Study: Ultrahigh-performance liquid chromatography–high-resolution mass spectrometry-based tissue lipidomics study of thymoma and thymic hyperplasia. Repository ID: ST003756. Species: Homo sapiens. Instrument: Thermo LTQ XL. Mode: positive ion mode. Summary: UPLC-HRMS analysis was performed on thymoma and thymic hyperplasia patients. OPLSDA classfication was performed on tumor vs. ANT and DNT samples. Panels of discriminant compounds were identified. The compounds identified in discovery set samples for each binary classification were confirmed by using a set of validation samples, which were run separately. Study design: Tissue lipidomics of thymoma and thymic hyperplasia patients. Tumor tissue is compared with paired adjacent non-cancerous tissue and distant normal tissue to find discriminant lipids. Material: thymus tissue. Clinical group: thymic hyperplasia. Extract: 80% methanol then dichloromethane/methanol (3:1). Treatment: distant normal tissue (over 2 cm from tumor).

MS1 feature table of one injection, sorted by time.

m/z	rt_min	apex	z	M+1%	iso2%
783.518	6.82	7.3e3	-	-	-
783.674	6.82	4.4e3	-	-	-
703.641	6.82	4.0e3	-	-	-
195.895	6.83	3.7e3	-	-	-
196.814	6.85	8.7e3	-	-	-
782.453	6.85	7.9e3	1	51	-
782.481	6.85	6.7e3	1	67	-
799.551	6.85	4.2e3	-	-	-
782.432	6.85	4.0e3	3	95	-
782.396	6.85	3.6e3	3	90	-
870.540	6.85	3.6e3	1	63	-
782.618	6.87	1.4e4	1	56	24
898.534	6.87	1.3e4	1	47	-
782.490	6.87	1.1e4	1	41	-
783.533	6.87	1.1e4	-	-	-
783.620	6.87	6.7e3	1	52	-
782.704	6.87	4.9e3	-	-	-
966.520	6.87	3.9e3	-	-	-
782.544	6.88	3.2e4	-	-	-
782.599	6.88	3.0e4	-	-	-
682.361	6.88	3.7e3	-	-	-
732.521	6.90	4.7e3	-	-	-
732.529	6.92	5.8e3	-	-	-
830.564	6.92	3.7e3	1	51	-
953.298	6.94	6.5e3	1	66	43
952.297	6.94	6.2e3	-	-	-
742.572	6.94	6.0e3	-	-	-
661.525	6.94	5.8e3	-	-	-
523.598	6.94	3.8e3	-	-	-
118.086	6.95	7.1e4	-	-	-
924.265	6.95	1.0e4	1	77	59
684.554	6.95	4.3e3	1	42	-
228.149	6.95	3.6e3	-	-	-
437.344	6.97	1.1e4	-	-	-
231.116	6.97	3.8e3	-	-	-
250.955	6.99	3.8e4	-	-	-
522.522	6.99	7.2e3	-	-	-
708.509	7.03	1.7e4	-	-	-
196.154	7.03	3.9e3	-	-	-
196.808	7.06	7.8e3	-	-	-
784.598	7.06	5.6e3	-	-	-
634.538	7.06	4.0e3	-	-	-
759.322	7.09	5.3e3	-	-	-
681.481	7.09	4.4e3	-	-	-
834.597	7.11	6.5e4	1	48	15
759.507	7.11	2.3e4	-	-	-
758.298	7.11	1.3e4	-	-	-
759.778	7.11	9.4e3	-	-	-
758.926	7.11	8.8e3	2	102	-
758.213	7.11	8.0e3	-	-	-
758.518	7.13	7.0e4	1	74	23
780.547	7.13	6.3e4	-	-	-
758.491	7.13	5.2e4	1	75	20
759.656	7.13	2.2e4	1	30	-
758.273	7.13	1.3e4	-	-	-
759.164	7.13	9.8e3	-	-	-
758.174	7.13	9.7e3	-	-	-
759.385	7.13	9.1e3	1	55	-
759.004	7.13	8.8e3	3	79	-
1008.512	7.13	7.6e3	1	49	-
779.548	7.13	7.1e3	-	-	-
759.075	7.13	6.6e3	-	-	-
777.537	7.13	6.2e3	-	-	-
758.063	7.13	6.0e3	-	-	-
937.603	7.13	3.8e3	-	-	-
315.236	7.13	3.8e3	-	-	-
198.681	7.13	3.7e3	-	-	-
761.179	7.13	3.7e3	-	-	-
758.765	7.14	1.7e4	1	59	-
846.540	7.14	1.3e4	-	-	-
759.019	7.14	1.2e4	3	77	-
758.849	7.14	1.1e4	3	70	-
758.330	7.14	1.1e4	2	97	-
759.729	7.14	1.1e4	1	71	-
757.572	7.14	1.0e4	-	-	-
758.195	7.14	9.9e3	1	53	-
758.281	7.14	9.8e3	1	71	-
758.235	7.14	9.6e3	1	77	-
758.250	7.14	9.3e3	-	-	-
758.114	7.14	8.4e3	-	-	-
758.955	7.14	7.2e3	-	-	-
760.459	7.14	6.5e3	2	76	-
758.016	7.14	6.3e3	-	-	-
962.511	7.14	5.6e3	-	-	-
759.854	7.14	5.4e3	-	-	-
814.048	7.14	5.1e3	-	-	-
762.008	7.14	4.9e3	-	-	-
874.534	7.16	3.3e4	1	64	-
759.649	7.16	2.2e4	1	30	-
189.770	7.16	2.2e4	-	-	-
168.462	7.16	2.0e4	-	-	-
758.906	7.16	1.9e4	2	56	-
168.573	7.16	1.9e4	-	-	-
758.335	7.16	1.6e4	3	210	-
198.688	7.16	1.4e4	-	-	-
758.930	7.16	1.1e4	3	73	-
758.266	7.16	1.1e4	1	64	40
758.219	7.16	1.1e4	1	72	-
796.520	7.16	1.1e4	-	-	-
758.127	7.16	9.6e3	1	73	-
758.151	7.16	8.9e3	-	-	-
1158.330	7.16	8.6e3	2	138	-
759.216	7.16	8.2e3	-	-	-
759.186	7.16	7.6e3	-	-	-
914.525	7.16	7.5e3	-	-	-
761.307	7.16	7.1e3	-	-	-
760.921	7.16	6.7e3	3	99	-
759.922	7.16	6.4e3	3	69	-
1148.342	7.16	6.3e3	2	92	-
760.112	7.16	6.1e3	-	-	-
757.663	7.16	5.3e3	-	-	-
168.684	7.16	5.0e3	-	-	-
761.155	7.16	5.0e3	-	-	-
842.519	7.16	4.8e3	-	-	-
764.314	7.16	4.7e3	-	-	-
752.891	7.16	4.7e3	-	-	-
606.507	7.16	4.3e3	-	-	-
860.538	7.16	4.1e3	-	-	-
761.324	7.16	3.9e3	-	-	-
1142.290	7.16	3.8e3	-	-	-
759.897	7.16	3.7e3	-	-	-
756.574	7.16	3.7e3	-	-	-
781.551	7.17	3.2e4	-	-	-
758.368	7.17	2.0e4	2	63	-
762.592	7.17	1.9e4	-	-	-
1172.328	7.17	1.6e4	2	118	-
760.513	7.17	1.0e4	2	65	-
759.034	7.17	9.8e3	3	92	-
758.915	7.17	9.0e3	2	126	-
759.802	7.17	8.9e3	-	-	-
758.099	7.17	8.0e3	-	-	-
778.040	7.17	6.5e3	-	-	-
759.819	7.17	6.5e3	-	-	-
198.685	7.17	6.5e3	-	-	-
761.037	7.17	6.4e3	3	70	-
764.673	7.17	5.9e3	1	56	-
757.956	7.17	5.3e3	3	163	-
1019.409	7.17	3.7e3	-	-	-
189.645	7.19	3.2e4	2	18	-
564.533	7.19	2.2e4	-	-	-
196.813	7.19	2.1e4	-	-	-
758.359	7.19	1.8e4	3	183	-
793.547	7.19	1.7e4	2	92	-
759.688	7.19	1.5e4	-	-	-
273.493	7.19	1.5e4	-	-	-
758.306	7.19	1.4e4	2	89	-
189.895	7.19	1.4e4	-	-	-
760.696	7.19	1.2e4	-	-	-
758.227	7.19	1.2e4	1	63	46
758.242	7.19	1.2e4	2	145	-
758.841	7.19	1.1e4	3	70	-
758.964	7.19	1.1e4	3	83	-
758.892	7.19	9.5e3	2	101	-
759.756	7.19	9.0e3	2	49	-
758.188	7.19	8.7e3	1	60	76
758.946	7.19	8.5e3	3	82	-
758.985	7.19	8.4e3	3	93	-
759.830	7.19	8.4e3	2	78	-
759.878	7.19	7.3e3	1	76	-
760.497	7.19	7.2e3	2	140	-
758.069	7.19	7.0e3	-	-	-
759.140	7.19	6.8e3	-	-	-
759.954	7.19	6.8e3	1	73	-
759.844	7.19	5.9e3	3	111	-
761.267	7.19	5.8e3	-	-	-
759.970	7.19	5.5e3	2	108	-
757.883	7.19	4.6e3	-	-	-
524.628	7.19	4.2e3	-	-	-
196.733	7.19	4.2e3	-	-	-
196.894	7.19	3.8e3	-	-	-
758.495	7.20	6.2e4	-	-	-
758.473	7.20	4.2e4	1	42	14
758.416	7.20	2.9e4	1	40	20
758.440	7.20	2.6e4	1	56	21
758.392	7.20	2.1e4	3	97	-
758.808	7.20	1.9e4	2	50	-
758.756	7.20	1.8e4	1	54	40
759.680	7.20	1.7e4	1	47	-
758.320	7.20	1.6e4	2	101	-
761.594	7.20	1.5e4	-	-	-
769.556	7.20	1.4e4	2	136	-
759.744	7.20	1.2e4	-	-	-
758.203	7.20	1.1e4	-	-	-
759.810	7.20	1.0e4	-	-	-
758.083	7.20	9.9e3	1	61	57
758.116	7.20	8.8e3	-	-	-
758.993	7.20	8.6e3	3	112	-
825.063	7.20	6.8e3	-	-	-
198.696	7.20	6.7e3	-	-	-
718.593	7.20	6.6e3	-	-	-
965.404	7.20	6.4e3	-	-	-
760.343	7.20	6.2e3	3	128	-
757.946	7.20	6.2e3	3	140	-
780.050	7.20	4.8e3	-	-	-
758.639	7.22	6.0e4	1	53	20
758.653	7.22	4.6e4	1	46	26
759.512	7.22	3.5e4	1	24	11
758.424	7.22	2.8e4	1	40	20
758.449	7.22	2.5e4	1	58	-
758.724	7.22	2.3e4	1	55	17
758.787	7.22	1.6e4	1	57	41
759.440	7.22	1.4e4	-	-	-
794.756	7.22	9.7e3	-	-	-
429.071	7.22	8.6e3	-	-	-
758.137	7.22	6.9e3	-	-	-
760.842	7.22	6.8e3	-	-	-
1185.836	7.22	6.6e3	2	87	-
888.585	7.22	6.5e3	-	-	-
523.598	7.22	5.8e3	-	-	-
759.931	7.22	5.8e3	3	76	-
752.540	7.22	5.6e3	-	-	-
1158.849	7.22	5.4e3	-	-	-
758.698	7.23	2.2e4	1	52	-
758.879	7.23	1.5e4	-	-	-
198.691	7.23	1.1e4	-	-	-
758.159	7.23	1.0e4	1	52	-
784.516	7.23	9.6e3	-	-	-
942.521	7.23	9.4e3	-	-	-
758.977	7.23	9.3e3	-	-	-
759.009	7.23	9.0e3	3	106	-
758.897	7.23	7.7e3	2	143	-
797.525	7.23	6.3e3	-	-	-
761.114	7.23	5.7e3	2	75	-
847.545	7.23	5.7e3	-	-	-
192.855	7.23	5.7e3	-	-	-
724.527	7.23	5.5e3	-	-	-
758.259	7.25	1.3e4	-	-	-
565.536	7.25	7.8e3	-	-	-
721.556	7.25	5.8e3	-	-	-
759.204	7.25	5.4e3	-	-	-
198.699	7.25	5.0e3	-	-	-
761.101	7.25	4.7e3	2	121	-
241.356	7.25	3.7e3	-	-	-
836.540	7.27	5.0e4	1	44	12
700.570	7.27	2.9e4	1	60	-
283.741	7.27	1.6e4	-	-	-
717.588	7.27	1.2e4	-	-	-
100.075	7.27	6.6e3	-	-	-
900.550	7.27	5.3e3	-	-	-
617.867	7.27	4.9e3	-	-	-
915.528	7.27	4.3e3	-	-	-
196.399	7.27	3.8e3	-	-	-
196.816	7.28	1.7e4	-	-	-
198.693	7.28	1.1e4	-	-	-
196.148	7.28	8.4e3	-	-	-
785.520	7.28	5.8e3	-	-	-
785.613	7.30	1.3e4	-	-	-
522.595	7.31	1.3e4	-	-	-
806.564	7.31	1.0e4	-	-	-
784.641	7.31	9.1e3	1	55	-
766.552	7.31	8.9e3	-	-	-
690.504	7.31	8.4e3	-	-	-
784.674	7.31	5.9e3	-	-	-
758.305	7.31	5.0e3	-	-	-
784.717	7.31	4.4e3	-	-	-
784.635	7.33	1.4e4	1	36	-
784.520	7.33	9.8e3	-	-	-
784.504	7.33	6.9e3	-	-	-
743.533	7.33	6.2e3	-	-	-
872.555	7.33	4.3e3	-	-	-
146.165	7.34	6.2e3	-	-	-
784.470	7.34	4.6e3	-	-	-
784.669	7.36	5.4e3	1	65	-
784.693	7.36	4.9e3	-	-	-
792.585	7.38	1.7e4	1	39	-
807.567	7.38	5.3e3	-	-	-
727.570	7.38	3.6e3	-	-	-
758.653	7.39	7.7e3	-	-	-
304.299	7.39	4.1e3	-	-	-
854.571	7.41	9.6e3	1	50	-
775.550	7.41	4.4e3	-	-	-
109.075	7.41	4.2e3	-	-	-
541.536	7.41	3.7e3	-	-	-
818.602	7.43	1.3e4	1	53	15
118.086	7.44	6.7e4	-	-	-
612.590	7.46	2.3e4	1	37	11
540.532	7.46	1.0e4	-	-	-
769.543	7.46	3.9e3	-	-	-
331.339	7.46	3.8e3	-	-	-
194.117	7.46	3.6e3	-	-	-
136.061	7.48	4.0e3	-	-	-
904.641	7.50	5.5e3	1	65	-
218.138	7.50	4.0e3	-	-	-
125.985	7.50	3.6e3	-	-	-
798.598	7.51	5.1e4	1	40	-
957.524	7.51	9.6e3	1	61	-
786.611	7.51	5.1e3	-	-	-
825.616	7.51	4.7e3	1	42	-
205.085	7.51	4.0e3	-	-	-
100.512	7.53	7.0e4	-	-	-
100.623	7.53	3.5e4	-	-	-
909.542	7.53	1.0e4	1	46	-
627.532	7.53	6.3e3	1	52	-
932.618	7.55	3.5e4	1	45	16
524.501	7.55	2.6e4	1	26	-
887.560	7.55	7.5e3	1	64	-
911.552	7.55	4.4e3	-	-	-
545.458	7.55	4.0e3	-	-	-
1045.498	7.55	3.9e3	1	50	-
962.762	7.55	3.8e3	-	-	-
792.549	7.57	9.0e3	-	-	-
569.558	7.57	8.8e3	1	32	-
600.517	7.57	4.0e3	1	39	-
125.070	7.57	3.6e3	-	-	-
824.612	7.58	8.5e3	-	-	-
494.563	7.58	6.5e3	-	-	-
748.525	7.60	1.9e4	1	49	-
196.814	7.60	7.6e3	-	-	-
430.407	7.62	1.3e4	-	-	-
544.455	7.62	9.2e3	-	-	-
572.486	7.64	1.1e4	-	-	-
774.540	7.64	4.8e3	-	-	-
716.501	7.65	5.3e3	-	-	-
832.488	7.65	3.8e3	-	-	-
104.070	7.67	1.5e4	-	-	-
785.628	7.67	4.8e3	-	-	-
738.502	7.69	5.1e3	1	61	-
318.299	7.71	4.9e3	-	-	-
762.526	7.72	3.6e4	1	38	8
682.361	7.74	4.3e3	-	-	-
275.277	7.74	3.7e3	-	-	-
683.541	7.76	6.0e3	-	-	-
785.558	7.76	4.5e3	-	-	-
437.343	7.77	1.1e4	-	-	-
573.489	7.77	4.3e3	-	-	-
575.472	7.79	5.1e3	-	-	-
710.569	7.81	2.6e4	1	45	13
139.122	7.81	2.4e4	-	-	-
838.556	7.81	2.1e4	1	45	11
682.538	7.81	1.2e4	-	-	-
137.045	7.81	5.7e3	-	-	-
764.517	7.81	3.8e3	1	41	-
175.163	7.81	3.6e3	-	-	-
880.587	7.83	2.5e4	1	52	14
784.623	7.83	5.0e3	-	-	-
908.617	7.83	4.2e3	1	54	-
692.556	7.85	8.6e3	1	39	-
743.601	7.85	5.4e3	-	-	-
796.582	7.86	5.3e4	1	38	8
196.812	7.86	7.5e3	-	-	-
112.075	7.86	4.2e3	-	-	-
388.392	7.86	3.8e3	-	-	-
265.007	7.90	7.1e3	-	-	-
610.131	7.90	4.7e3	-	-	-
294.981	7.90	4.4e3	-	-	-
139.049	7.90	3.6e3	-	-	-
776.604	7.92	1.4e4	1	19	-
610.242	7.92	5.1e3	-	-	-
265.195	7.92	4.5e3	-	-	-
221.060	7.92	4.0e3	-	-	-
794.744	7.92	3.7e3	-	-	-
568.546	7.93	7.6e3	-	-	-
632.606	7.93	4.5e3	-	-	-
196.815	7.95	8.6e3	-	-	-
661.641	7.95	6.2e3	-	-	-
196.154	7.95	4.8e3	-	-	-
240.180	7.95	4.3e3	-	-	-
152.548	7.95	3.9e3	-	-	-
611.202	7.97	1.5e4	1	59	-
634.538	7.97	5.5e3	-	-	-
429.092	7.97	3.7e3	-	-	-
800.613	7.98	3.0e4	1	47	11
611.140	7.98	4.9e3	1	54	-
378.999	7.98	4.0e3	-	-	-
614.194	7.98	3.7e3	-	-	-
610.116	7.98	3.7e3	-	-	-
610.258	7.98	3.6e3	-	-	-
143.154	8.00	1.0e4	-	-	-
460.267	8.00	8.8e3	-	-	-
744.590	8.00	5.6e3	-	-	-
610.215	8.00	5.0e3	-	-	-
719.575	8.00	4.3e3	-	-	-
221.059	8.02	5.1e3	-	-	-
125.107	8.05	1.8e4	-	-	-
114.091	8.05	1.1e4	-	-	-
584.523	8.05	6.1e3	1	50	-
502.291	8.07	2.5e4	1	20	-
718.571	8.07	8.7e3	-	-	-
130.158	8.09	1.8e4	-	-	-
115.122	8.11	6.4e4	-	-	-
100.111	8.11	1.7e4	-	-	-
530.345	8.11	1.3e4	1	32	-
118.086	8.12	7.3e4	-	-	-
324.216	8.12	1.7e4	-	-	-
103.130	8.12	1.7e4	-	-	-
157.133	8.12	9.0e3	-	-	-
782.568	8.14	6.9e4	1	35	-
766.536	8.14	3.7e4	1	41	-
274.274	8.14	2.8e4	-	-	-
660.637	8.14	1.4e4	-	-	-
103.122	8.14	5.4e3	-	-	-
359.370	8.14	4.0e3	-	-	-
768.565	8.14	3.8e3	-	-	-
791.549	8.16	7.3e3	-	-	-
810.522	8.16	7.0e3	1	45	-
196.812	8.16	6.5e3	-	-	-
821.620	8.16	5.1e3	-	-	-
436.341	8.18	5.7e4	-	-	-
875.530	8.18	8.0e3	1	41	-
516.423	8.18	7.9e3	-	-	-
